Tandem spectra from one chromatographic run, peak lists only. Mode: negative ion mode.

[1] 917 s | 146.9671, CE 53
61.9883: 100%

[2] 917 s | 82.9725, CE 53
50.9998: 100%; 57.2065: 85%

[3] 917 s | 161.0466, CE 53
73.0296: 86%; 89.9883: 54%; 91.9901: 100%; 153.0382: 52%

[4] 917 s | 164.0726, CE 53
52.8287: 44%; 56.3009: 41%; 71.6995: 47%; 78.6748: 43%; 86.5114: 50%; 88.8776: 53%; 89.3527: 47%; 98.8204: 49%; 147.0470: 100%

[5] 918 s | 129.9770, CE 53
61.9884: 100%; 72.0163: 8%; 88.0410: 12%; 91.9894: 9%

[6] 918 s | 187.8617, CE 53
61.9881: 100%; 86.8783: 14%; 91.9881: 30%; 91.9935: 28%; 141.8693: 65%; 159.8795: 22%

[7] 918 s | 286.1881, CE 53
50.7509: 33%; 52.0841: 45%; 76.9840: 43%; 91.9895: 100%; 119.9424: 42%; 124.4638: 38%; 134.6940: 39%; 174.3485: 40%; 223.6731: 52%

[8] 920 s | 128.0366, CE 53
68.6135: 10%; 73.9779: 10%; 120.0838: 11%; 128.0365: 100%

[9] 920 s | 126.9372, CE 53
55.6250: 7%; 56.4429: 7%; 82.9466: 100%; 86.6944: 10%; 94.5643: 9%; 94.8029: 8%

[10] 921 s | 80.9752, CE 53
51.1924: 87%; 61.5880: 99%; 74.4694: 97%; 77.6932: 100%

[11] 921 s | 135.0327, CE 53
65.0146: 61%; 66.0099: 20%; 89.0250: 21%; 91.9897: 7%; 92.0262: 100%; 135.0325: 71%

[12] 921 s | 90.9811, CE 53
60.5544: 100%; 65.5644: 95%

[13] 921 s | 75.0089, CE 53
51.3750: 5%; 51.7890: 7%; 67.2093: 6%; 75.0091: 100%

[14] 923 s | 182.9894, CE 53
68.9959: 100%; 112.9871: 26%

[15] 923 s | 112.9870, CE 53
68.9959: 100%; 112.9871: 4%

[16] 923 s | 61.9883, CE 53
61.9883: 100%

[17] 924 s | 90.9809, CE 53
71.0810: 100%; 78.1144: 94%

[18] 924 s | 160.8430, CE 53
69.0502: 29%; 73.0297: 52%; 90.9362: 29%; 91.9935: 36%; 160.8431: 100%

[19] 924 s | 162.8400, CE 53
55.5295: 30%; 61.9883: 50%; 77.7535: 36%; 162.8402: 100%

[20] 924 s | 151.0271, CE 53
79.8836: 39%; 93.1016: 43%; 108.0215: 55%; 151.0276: 100%

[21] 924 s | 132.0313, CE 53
54.5559: 48%; 88.0414: 100%; 91.9908: 88%; 94.8864: 58%

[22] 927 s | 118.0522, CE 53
66.9392: 20%; 72.0094: 42%; 74.0251: 100%; 118.0523: 29%

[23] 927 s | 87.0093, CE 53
63.7153: 63%; 64.3860: 60%; 80.0381: 59%; 87.0094: 100%

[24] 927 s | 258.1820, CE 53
53.5072: 86%; 57.6324: 81%; 117.2646: 82%; 153.4390: 92%; 258.1848: 100%

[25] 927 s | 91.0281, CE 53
57.1482: 94%; 82.7859: 100%

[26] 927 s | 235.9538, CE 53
54.0634: 7%; 54.9940: 7%; 56.9085: 6%; 61.9883: 100%; 88.1127: 7%; 91.9913: 7%

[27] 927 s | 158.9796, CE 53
55.9661: 58%; 57.9315: 55%; 86.0627: 50%; 90.0177: 64%; 102.9897: 100%; 130.9854: 74%; 152.1783: 62%; 154.0576: 65%; 155.0114: 66%

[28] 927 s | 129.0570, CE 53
55.8420: 13%; 84.9436: 100%; 91.5812: 16%; 101.6737: 14%; 105.8075: 14%

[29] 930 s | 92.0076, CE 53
51.9654: 71%; 64.7956: 87%; 89.3954: 100%

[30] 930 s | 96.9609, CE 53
66.9758: 1%; 78.9594: 36%; 79.9577: 46%; 91.9936: 2%; 92.9524: 2%; 96.9611: 100%

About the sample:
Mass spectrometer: Thermo Q Exactive Orbitrap
Preparation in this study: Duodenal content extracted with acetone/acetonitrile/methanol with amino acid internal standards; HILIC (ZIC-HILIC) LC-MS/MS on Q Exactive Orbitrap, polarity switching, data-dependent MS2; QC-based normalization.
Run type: pooled QC
Run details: chromatography: HILIC; Merck SeQuant ZIC-HILIC (150 x 2.1 mm, 5 µm); treatment group: Quality Control; material: Duodenum; sample source: Quality Control
Title: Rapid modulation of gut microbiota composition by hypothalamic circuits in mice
